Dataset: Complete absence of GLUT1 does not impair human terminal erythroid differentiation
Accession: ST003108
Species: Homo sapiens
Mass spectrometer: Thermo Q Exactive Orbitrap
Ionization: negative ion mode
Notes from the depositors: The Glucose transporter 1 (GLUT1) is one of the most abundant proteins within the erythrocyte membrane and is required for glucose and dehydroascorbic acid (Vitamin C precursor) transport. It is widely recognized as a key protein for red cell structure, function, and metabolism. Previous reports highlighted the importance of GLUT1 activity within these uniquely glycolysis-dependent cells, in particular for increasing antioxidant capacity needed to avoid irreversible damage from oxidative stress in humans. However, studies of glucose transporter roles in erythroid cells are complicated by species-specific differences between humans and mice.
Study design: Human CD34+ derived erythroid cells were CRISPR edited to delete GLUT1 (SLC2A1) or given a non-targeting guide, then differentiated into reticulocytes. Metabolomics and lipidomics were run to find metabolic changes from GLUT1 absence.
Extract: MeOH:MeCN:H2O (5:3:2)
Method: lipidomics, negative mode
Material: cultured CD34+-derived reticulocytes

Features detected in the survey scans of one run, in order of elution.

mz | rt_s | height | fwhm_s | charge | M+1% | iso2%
726.385 | 141 | 2.4e4 | 2 | - | - | -
249.186 | 141 | 1.9e4 | 4 | - | - | -
210.949 | 141 | 1.3e4 | 5 | - | - | -
694.359 | 141 | 2.0e4 | 3 | - | - | -
734.460 | 141 | 1.8e4 | 2 | - | - | -
571.350 | 141 | 1.6e4 | 2 | - | - | -
213.113 | 141 | 1.5e4 | 3 | - | - | -
237.113 | 141 | 1.4e4 | 3 | - | - | -
444.406 | 142 | 9.4e4 | 4 | 1 | 31 | -
251.201 | 142 | 7.7e4 | 5 | - | - | -
431.226 | 142 | 5.5e4 | 5 | 1 | 21 | -
686.350 | 142 | 2.7e4 | 2 | - | - | -
871.527 | 142 | 1.9e4 | 2 | - | - | -
395.257 | 142 | 1.6e4 | 2 | - | - | -
157.061 | 142 | 1.6e4 | 10 | - | - | -
1119.630 | 142 | 1.5e4 | 3 | - | - | -
557.320 | 142 | 1.6e5 | 3 | 1 | 32 | -
540.331 | 142 | 1.3e5 | 3 | - | - | -
353.216 | 142 | 1.3e5 | 3 | 1 | 20 | -
710.389 | 142 | 1.0e5 | 3 | 1 | 39 | -
678.363 | 142 | 8.0e4 | 3 | 1 | 31 | -
484.364 | 142 | 7.9e4 | 3 | 1 | 28 | -
530.302 | 142 | 7.4e4 | 2 | - | - | -
622.372 | 142 | 5.3e4 | 3 | - | - | -
638.367 | 142 | 4.2e4 | 4 | - | - | -
731.307 | 142 | 3.7e4 | 2 | - | - | -
238.912 | 142 | 2.1e4 | 19 | - | - | -
251.129 | 142 | 1.7e4 | 9 | - | - | -
185.092 | 142 | 1.4e4 | 3 | - | - | -
640.265 | 143 | 9.3e4 | 3 | - | - | -
736.441 | 143 | 9.2e4 | 4 | 1 | 45 | -
301.166 | 143 | 7.0e4 | 4 | - | - | -
669.401 | 143 | 6.8e4 | 3 | 1 | 63 | -
235.978 | 143 | 5.9e4 | 5 | - | - | -
559.258 | 143 | 5.2e4 | 2 | - | - | -
369.301 | 143 | 4.9e4 | 4 | - | - | -
889.564 | 143 | 2.8e4 | 12 | - | - | -
146.024 | 143 | 1.7e4 | 59 | - | - | -
214.144 | 143 | 1.7e4 | 53 | - | - | -
425.327 | 143 | 1.5e4 | 6 | - | - | -
267.171 | 143 | 1.4e4 | 3 | - | - | -
139.075 | 143 | 1.3e4 | 5 | - | - | -
750.407 | 143 | 1.3e5 | 3 | 1 | 49 | -
636.388 | 143 | 1.3e5 | 3 | - | - | -
652.383 | 143 | 1.2e5 | 3 | 1 | 40 | -
729.384 | 143 | 1.0e5 | 3 | 1 | 46 | -
687.411 | 143 | 9.6e4 | 4 | 1 | 38 | -
610.336 | 143 | 5.0e4 | 3 | - | - | -
270.252 | 143 | 5.0e4 | 5 | - | - | -
803.437 | 143 | 4.7e4 | 3 | 1 | 56 | -
847.394 | 143 | 4.4e4 | 3 | - | - | -
744.140 | 143 | 2.4e4 | 56 | - | - | -
1107.629 | 143 | 2.0e4 | 3 | - | - | -
875.145 | 143 | 1.9e4 | 54 | - | - | -
243.124 | 143 | 1.4e4 | 6 | - | - | -
176.959 | 143 | 1.3e4 | 9 | - | - | -
479.283 | 144 | 1.5e5 | 2 | - | - | -
681.324 | 144 | 1.3e5 | 3 | - | - | -
608.321 | 144 | 1.0e5 | 3 | - | - | -
568.325 | 144 | 7.9e4 | 3 | - | - | -
546.281 | 144 | 4.5e4 | 3 | - | - | -
585.364 | 144 | 3.0e4 | 5 | - | - | -
1028.161 | 144 | 2.0e4 | 3 | - | - | -
159.938 | 144 | 1.9e4 | 9 | - | - | -
327.291 | 144 | 1.6e4 | 5 | - | - | -
135.893 | 144 | 1.5e4 | 7 | - | - | -
166.098 | 144 | 1.5e4 | 5 | - | - | -
277.144 | 144 | 1.4e4 | 5 | - | - | -
706.393 | 144 | 1.3e4 | 4 | - | - | -
489.277 | 145 | 1.1e5 | 2 | - | - | -
358.239 | 145 | 9.1e4 | 2 | - | - | -
561.320 | 145 | 5.4e4 | 5 | - | - | -
479.337 | 145 | 2.7e4 | 4 | - | - | -
891.579 | 145 | 2.1e4 | 6 | - | - | -
201.858 | 145 | 2.1e4 | 31 | - | - | -
202.029 | 145 | 2.1e4 | 5 | - | - | -
632.357 | 145 | 1.7e4 | 7 | - | - | -
284.162 | 145 | 1.5e4 | 7 | - | - | -
1158.170 | 145 | 1.3e4 | 8 | - | - | -
594.342 | 145 | 1.3e5 | 3 | - | - | -
200.858 | 145 | 8.7e4 | 51 | - | - | -
309.205 | 145 | 6.5e4 | 3 | - | - | -
347.259 | 145 | 4.6e4 | 2 | - | - | -
258.901 | 145 | 3.5e4 | 30 | - | - | -
968.193 | 145 | 2.1e4 | 62 | - | - | -
285.207 | 145 | 1.6e4 | 11 | - | - | -
163.060 | 145 | 1.6e4 | 54 | - | - | -
153.867 | 145 | 1.4e4 | 5 | - | - | -
726.457 | 146 | 1.4e5 | 3 | 1 | 40 | -
736.420 | 146 | 1.2e5 | 2 | 1 | 54 | 18
403.180 | 146 | 5.2e4 | 2 | - | - | -
764.471 | 146 | 1.6e4 | 4 | - | - | -
610.373 | 146 | 9.7e4 | 2 | - | - | -
630.378 | 146 | 9.5e4 | 2 | 1 | 38 | -
696.410 | 146 | 9.3e4 | 2 | - | - | -
443.302 | 146 | 4.4e4 | 3 | - | - | -
718.394 | 146 | 3.9e4 | 8 | - | - | -
634.373 | 146 | 3.4e4 | 11 | - | - | -
620.356 | 146 | 3.3e4 | 3 | - | - | -
325.275 | 146 | 3.2e4 | 12 | - | - | -
